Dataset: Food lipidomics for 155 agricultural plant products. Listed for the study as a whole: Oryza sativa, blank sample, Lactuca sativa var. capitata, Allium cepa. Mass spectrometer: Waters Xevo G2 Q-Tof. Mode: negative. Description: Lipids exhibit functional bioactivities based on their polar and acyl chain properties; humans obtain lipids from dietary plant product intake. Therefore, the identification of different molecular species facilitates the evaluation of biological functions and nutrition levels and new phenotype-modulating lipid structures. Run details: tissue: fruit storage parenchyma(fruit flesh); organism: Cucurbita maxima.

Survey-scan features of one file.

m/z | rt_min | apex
1027.586 | 2.34 | 2.2e2
144.883 | 2.34 | 2.2e2
219.847 | 2.34 | 5.9e2
611.366 | 2.34 | 4.3e2
852.483 | 2.35 | 4.4e2
874.547 | 2.35 | 2.8e2
1013.552 | 2.36 | 3.8e2
888.535 | 2.36 | 3.1e2
277.218 | 2.36 | 7.6e2
697.480 | 2.36 | 3.5e2
263.896 | 2.36 | 2.3e2
904.521 | 2.36 | 2.3e2
227.198 | 2.37 | 4.8e2
144.885 | 2.37 | 3.6e2
841.495 | 2.37 | 3.1e2
610.373 | 2.37 | 6.6e2
187.867 | 2.37 | 4.1e2
1005.565 | 2.37 | 2.6e2
144.880 | 2.37 | 4.3e2
109.040 | 2.38 | 7.5e2
876.546 | 2.38 | 3.0e2
1008.585 | 2.38 | 3.0e2
989.562 | 2.38 | 2.8e2
965.565 | 2.38 | 2.8e2
137.012 | 2.39 | 3.6e2
1013.571 | 2.39 | 3.2e2
853.487 | 2.40 | 6.6e2
944.538 | 2.40 | 2.3e2
867.515 | 2.40 | 2.3e2
320.719 | 2.40 | 2.2e2
693.446 | 2.40 | 6.4e2
691.424 | 2.40 | 3.9e2
143.867 | 2.40 | 3.2e2
961.582 | 2.40 | 2.9e2
851.508 | 2.41 | 7.5e2
687.433 | 2.41 | 7.2e2
210.948 | 2.41 | 2.4e2
873.544 | 2.41 | 2.3e2
823.521 | 2.41 | 5.0e2
322.719 | 2.41 | 4.5e2
132.868 | 2.41 | 2.7e2
693.460 | 2.41 | 2.7e2
969.570 | 2.41 | 2.2e2
848.527 | 2.42 | 3.2e2
134.865 | 2.42 | 2.4e2
873.554 | 2.42 | 4.8e2
257.819 | 2.42 | 4.6e2
988.571 | 2.42 | 2.3e2
854.501 | 2.43 | 4.5e2
221.846 | 2.43 | 4.3e2
841.483 | 2.43 | 3.8e2
864.513 | 2.43 | 3.4e2
846.518 | 2.43 | 3.2e2
1015.601 | 2.43 | 3.0e2
885.481 | 2.43 | 2.6e2
1005.550 | 2.44 | 6.5e2
987.555 | 2.44 | 4.6e2
142.881 | 2.44 | 3.5e2
199.803 | 2.44 | 7.3e2
851.527 | 2.44 | 4.2e2
653.426 | 2.44 | 2.5e2
848.510 | 2.45 | 4.2e2
1321.674 | 2.45 | 3.2e2
695.456 | 2.45 | 2.4e2
671.462 | 2.45 | 4.6e2
1131.621 | 2.45 | 2.9e2
670.455 | 2.46 | 6.0e2
871.542 | 2.46 | 4.8e2
828.511 | 2.46 | 4.6e2
890.534 | 2.46 | 3.9e2
823.529 | 2.46 | 2.9e2
846.527 | 2.46 | 2.6e2
865.501 | 2.46 | 2.7e2
121.042 | 2.46 | 2.7e2
1291.670 | 2.46 | 3.7e2
869.518 | 2.47 | 5.2e2
863.505 | 2.47 | 5.2e2
874.543 | 2.47 | 4.3e2
221.840 | 2.47 | 4.0e2
1275.689 | 2.47 | 3.1e2
144.886 | 2.47 | 4.2e2
856.550 | 2.47 | 3.1e2
851.492 | 2.48 | 5.3e2
671.470 | 2.48 | 4.4e2
827.553 | 2.48 | 2.9e2
870.542 | 2.48 | 2.5e2
875.540 | 2.48 | 2.6e2
829.523 | 2.48 | 2.3e2
861.509 | 2.49 | 5.4e2
691.429 | 2.49 | 5.0e2
985.565 | 2.49 | 2.8e2
1321.668 | 2.49 | 2.5e2
1033.595 | 2.49 | 2.4e2
872.539 | 2.49 | 5.6e2
846.508 | 2.49 | 4.7e2
854.532 | 2.49 | 4.3e2
852.522 | 2.49 | 4.2e2
257.821 | 2.49 | 3.8e2
137.007 | 2.49 | 3.6e2
1004.598 | 2.49 | 3.0e2
849.515 | 2.49 | 7.4e2
823.512 | 2.49 | 6.5e2
828.500 | 2.49 | 3.4e2
865.503 | 2.49 | 2.5e2
1014.576 | 2.49 | 2.2e2
845.520 | 2.50 | 5.3e2
887.504 | 2.50 | 4.2e2
741.452 | 2.50 | 2.9e2
1015.580 | 2.50 | 5.5e2
853.528 | 2.50 | 4.8e2
1003.555 | 2.50 | 3.4e2
807.524 | 2.50 | 3.0e2
874.557 | 2.51 | 3.7e2
221.846 | 2.51 | 2.8e2
830.513 | 2.51 | 2.6e2
1005.571 | 2.51 | 2.4e2
1013.559 | 2.51 | 5.6e2
893.526 | 2.51 | 4.9e2
843.507 | 2.51 | 4.5e2
848.483 | 2.51 | 3.8e2
809.537 | 2.51 | 3.4e2
744.487 | 2.52 | 3.5e2
178.979 | 2.52 | 3.2e2
693.438 | 2.52 | 3.2e2
970.595 | 2.52 | 3.1e2
742.470 | 2.52 | 2.8e2
841.480 | 2.52 | 3.8e2
887.515 | 2.52 | 3.7e2
805.502 | 2.52 | 3.1e2
737.440 | 2.52 | 2.8e2
844.507 | 2.52 | 2.8e2
864.510 | 2.53 | 3.5e2
1131.621 | 2.53 | 3.5e2
845.500 | 2.53 | 3.2e2
1133.657 | 2.53 | 3.1e2
1157.592 | 2.54 | 2.4e2
855.539 | 2.54 | 5.7e2
671.463 | 2.54 | 4.8e2
874.540 | 2.54 | 4.0e2
1016.586 | 2.55 | 2.4e2
1149.600 | 2.55 | 6.6e2
1176.620 | 2.55 | 5.0e2
1166.584 | 2.55 | 3.3e2
1005.560 | 2.55 | 3.3e2
1158.612 | 2.55 | 3.2e2
971.586 | 2.56 | 3.4e2
858.550 | 2.56 | 2.6e2
775.469 | 2.56 | 3.2e2
1175.604 | 2.56 | 2.8e2
807.511 | 2.57 | 4.0e2
1179.656 | 2.57 | 3.6e2
123.056 | 2.57 | 3.4e2
1131.642 | 2.57 | 3.3e2
199.806 | 2.57 | 6.7e2
1013.570 | 2.57 | 3.0e2
1134.643 | 2.57 | 2.4e2
863.493 | 2.57 | 2.5e2
144.877 | 2.58 | 3.7e2
854.487 | 2.58 | 4.2e2
693.454 | 2.58 | 3.6e2
1130.636 | 2.58 | 2.8e2
210.949 | 2.59 | 5.7e2
969.586 | 2.59 | 3.8e2
845.514 | 2.59 | 3.4e2
672.458 | 2.59 | 3.4e2
1293.692 | 2.59 | 3.1e2
873.500 | 2.60 | 5.0e2
853.494 | 2.60 | 4.4e2
255.819 | 2.60 | 3.2e2
857.510 | 2.60 | 4.8e2
187.863 | 2.60 | 2.6e2
485.282 | 2.60 | 2.6e2
849.510 | 2.60 | 5.8e2
857.550 | 2.60 | 4.2e2
199.803 | 2.61 | 5.3e2
969.596 | 2.61 | 4.5e2
854.536 | 2.61 | 3.9e2
874.547 | 2.61 | 3.4e2
717.444 | 2.61 | 2.9e2
221.841 | 2.61 | 4.1e2
1115.628 | 2.61 | 2.6e2
852.531 | 2.61 | 2.2e2
841.512 | 2.62 | 2.2e2
670.449 | 2.63 | 4.8e2
691.434 | 2.63 | 4.2e2
142.882 | 2.63 | 3.3e2
164.836 | 2.63 | 2.4e2
861.501 | 2.63 | 3.3e2
693.450 | 2.63 | 3.2e2
851.503 | 2.63 | 3.2e2
844.529 | 2.63 | 2.4e2
1323.696 | 2.64 | 6.4e2
109.037 | 2.64 | 6.4e2
144.884 | 2.64 | 2.4e2
853.473 | 2.64 | 2.2e2
1294.686 | 2.64 | 6.4e2
777.488 | 2.64 | 3.8e2
182.837 | 2.65 | 2.4e2
1277.687 | 2.65 | 7.2e2
485.315 | 2.65 | 3.8e2
969.559 | 2.65 | 5.8e2
849.513 | 2.65 | 4.0e2
781.482 | 2.65 | 2.2e2
669.443 | 2.66 | 6.6e2
1005.556 | 2.66 | 6.5e2
843.498 | 2.66 | 4.2e2
845.529 | 2.66 | 3.5e2
1279.684 | 2.66 | 3.1e2
671.466 | 2.66 | 5.0e2
1278.697 | 2.66 | 4.7e2
988.565 | 2.67 | 5.9e2
1014.576 | 2.67 | 7.0e2
995.561 | 2.67 | 4.5e2
1325.723 | 2.67 | 3.6e2
322.712 | 2.67 | 3.5e2
868.497 | 2.67 | 3.1e2
888.537 | 2.67 | 2.2e2
989.542 | 2.68 | 5.6e2
946.575 | 2.68 | 2.6e2
857.492 | 2.68 | 6.0e2
913.516 | 2.68 | 2.9e2
863.502 | 2.68 | 2.6e2
872.538 | 2.68 | 2.2e2
169.879 | 2.68 | 2.3e2
969.585 | 2.69 | 5.3e2
697.489 | 2.69 | 3.4e2
1179.618 | 2.69 | 4.8e2
1049.533 | 2.69 | 4.5e2
1015.575 | 2.69 | 4.3e2
1050.596 | 2.69 | 3.0e2
1169.561 | 2.69 | 2.7e2
695.452 | 2.69 | 2.6e2
1013.572 | 2.70 | 6.7e2
1177.646 | 2.70 | 5.0e2
989.556 | 2.70 | 4.8e2
144.882 | 2.70 | 4.2e2
972.602 | 2.70 | 2.8e2
949.557 | 2.70 | 2.4e2
990.536 | 2.70 | 2.3e2
825.537 | 2.70 | 3.3e2
1005.540 | 2.70 | 2.9e2
991.570 | 2.70 | 2.4e2
1017.592 | 2.71 | 4.6e2
892.567 | 2.71 | 3.7e2
1168.625 | 2.71 | 3.6e2
869.525 | 2.71 | 3.4e2
320.718 | 2.71 | 3.2e2
1154.615 | 2.71 | 3.2e2
1049.555 | 2.71 | 5.9e2
871.534 | 2.71 | 4.1e2
865.532 | 2.71 | 3.1e2
1170.611 | 2.71 | 3.7e2
861.523 | 2.71 | 3.5e2
1215.608 | 2.71 | 3.2e2
485.285 | 2.71 | 2.5e2
1013.562 | 2.72 | 6.0e2
988.550 | 2.72 | 5.4e2
221.847 | 2.72 | 2.8e2
1118.640 | 2.72 | 2.6e2
1214.612 | 2.72 | 2.4e2
1159.628 | 2.72 | 7.3e2
855.543 | 2.72 | 5.3e2
696.465 | 2.72 | 4.6e2
670.458 | 2.72 | 3.9e2
671.470 | 2.73 | 5.1e2
1035.607 | 2.73 | 3.4e2
210.950 | 2.73 | 2.5e2
868.502 | 2.73 | 5.2e2
843.490 | 2.73 | 3.5e2
842.487 | 2.73 | 3.0e2
1118.652 | 2.73 | 2.7e2
853.531 | 2.74 | 7.4e2
845.492 | 2.74 | 6.5e2
865.488 | 2.74 | 4.8e2
945.584 | 2.74 | 2.3e2
1213.604 | 2.74 | 6.8e2
479.339 | 2.74 | 6.5e2
1268.530 | 2.74 | 2.2e2
1018.590 | 2.75 | 4.8e2
846.494 | 2.75 | 3.2e2
808.510 | 2.75 | 2.9e2
142.883 | 2.76 | 4.4e2
1194.630 | 2.76 | 3.8e2
858.552 | 2.76 | 7.4e2
693.436 | 2.76 | 6.1e2
671.458 | 2.76 | 4.7e2
1167.597 | 2.77 | 6.6e2
840.543 | 2.77 | 5.2e2
162.839 | 2.77 | 5.0e2
1164.657 | 2.77 | 3.8e2
807.516 | 2.77 | 2.5e2
1168.542 | 2.77 | 2.3e2
199.806 | 2.77 | 6.6e2
557.108 | 2.77 | 3.7e2
1229.603 | 2.77 | 3.3e2
972.585 | 2.77 | 3.0e2
255.824 | 2.78 | 2.8e2
221.849 | 2.78 | 2.5e2
194.084 | 2.78 | 2.7e2
1160.631 | 2.79 | 6.5e2
1154.628 | 2.79 | 4.0e2
1214.629 | 2.79 | 2.9e2
870.496 | 2.79 | 5.9e2
775.482 | 2.79 | 3.7e2
691.439 | 2.80 | 3.1e2
843.499 | 2.80 | 6.5e2
320.719 | 2.80 | 4.5e2
127.051 | 2.80 | 2.8e2
750.475 | 2.81 | 6.3e2
1214.589 | 2.81 | 6.1e2
876.514 | 2.81 | 5.8e2
839.516 | 2.81 | 5.1e2
875.511 | 2.81 | 3.7e2
670.447 | 2.81 | 3.3e2
892.551 | 2.81 | 3.1e2
807.511 | 2.81 | 2.9e2
219.847 | 2.81 | 6.7e2
695.456 | 2.81 | 5.4e2
1295.687 | 2.81 | 3.4e2
961.453 | 2.81 | 3.1e2
132.866 | 2.81 | 2.2e2
160.844 | 2.82 | 4.5e2
1113.619 | 2.82 | 3.7e2
144.880 | 2.82 | 2.8e2
1177.604 | 2.82 | 2.4e2
199.804 | 2.82 | 5.4e2
844.520 | 2.82 | 3.7e2
854.529 | 2.83 | 7.2e2
322.711 | 2.83 | 4.2e2
836.517 | 2.83 | 4.1e2
320.712 | 2.83 | 2.3e2
845.488 | 2.83 | 5.1e2
874.542 | 2.83 | 4.1e2
744.475 | 2.83 | 3.8e2
1279.715 | 2.83 | 3.5e2
889.501 | 2.83 | 2.3e2
1033.575 | 2.83 | 2.3e2
808.531 | 2.84 | 2.4e2
1034.581 | 2.84 | 2.8e2
1067.554 | 2.85 | 3.3e2
318.724 | 2.85 | 3.1e2
1325.703 | 2.85 | 3.0e2
845.497 | 2.86 | 6.4e2
761.493 | 2.86 | 6.0e2
123.054 | 2.86 | 3.0e2
219.841 | 2.86 | 5.7e2
691.447 | 2.86 | 4.4e2
757.465 | 2.86 | 5.5e2
871.514 | 2.86 | 3.9e2
805.517 | 2.86 | 3.3e2
1037.597 | 2.87 | 4.6e2
1279.695 | 2.87 | 3.8e2
136.053 | 2.87 | 2.3e2
1033.591 | 2.87 | 4.3e2
1059.566 | 2.87 | 3.0e2
1040.584 | 2.87 | 2.6e2
137.009 | 2.87 | 2.2e2
256.237 | 2.88 | 5.2e2
951.558 | 2.88 | 5.1e2
930.534 | 2.88 | 2.3e2
998.577 | 2.88 | 6.6e2
1018.596 | 2.88 | 6.1e2
106.041 | 2.88 | 5.1e2
993.560 | 2.88 | 4.7e2
1136.633 | 2.88 | 4.0e2
1170.632 | 2.88 | 2.8e2
1091.622 | 2.89 | 4.5e2
1280.690 | 2.89 | 3.2e2
855.476 | 2.89 | 2.5e2
1007.569 | 2.89 | 5.5e2
884.355 | 2.89 | 3.0e2
915.539 | 2.89 | 2.6e2
1042.595 | 2.89 | 2.6e2
956.588 | 2.89 | 5.9e2
1138.655 | 2.89 | 3.6e2
1008.560 | 2.89 | 2.2e2
1067.565 | 2.90 | 6.5e2
1032.579 | 2.90 | 5.9e2
972.583 | 2.90 | 4.3e2
952.576 | 2.90 | 3.9e2
1037.610 | 2.90 | 3.5e2
1171.625 | 2.90 | 2.7e2
992.569 | 2.90 | 5.0e2
144.882 | 2.90 | 3.8e2
137.015 | 2.90 | 2.3e2
671.460 | 2.91 | 4.0e2
858.550 | 2.91 | 7.2e2
1161.630 | 2.91 | 6.4e2
1115.634 | 2.91 | 5.5e2
761.411 | 2.91 | 2.8e2
1179.657 | 2.92 | 6.0e2
776.469 | 2.92 | 4.2e2
320.718 | 2.92 | 4.1e2
992.552 | 2.92 | 3.7e2
753.480 | 2.92 | 3.3e2
322.717 | 2.92 | 3.3e2
796.506 | 2.92 | 2.4e2
801.492 | 2.92 | 2.3e2
1137.634 | 2.92 | 6.1e2
1091.629 | 2.92 | 5.6e2
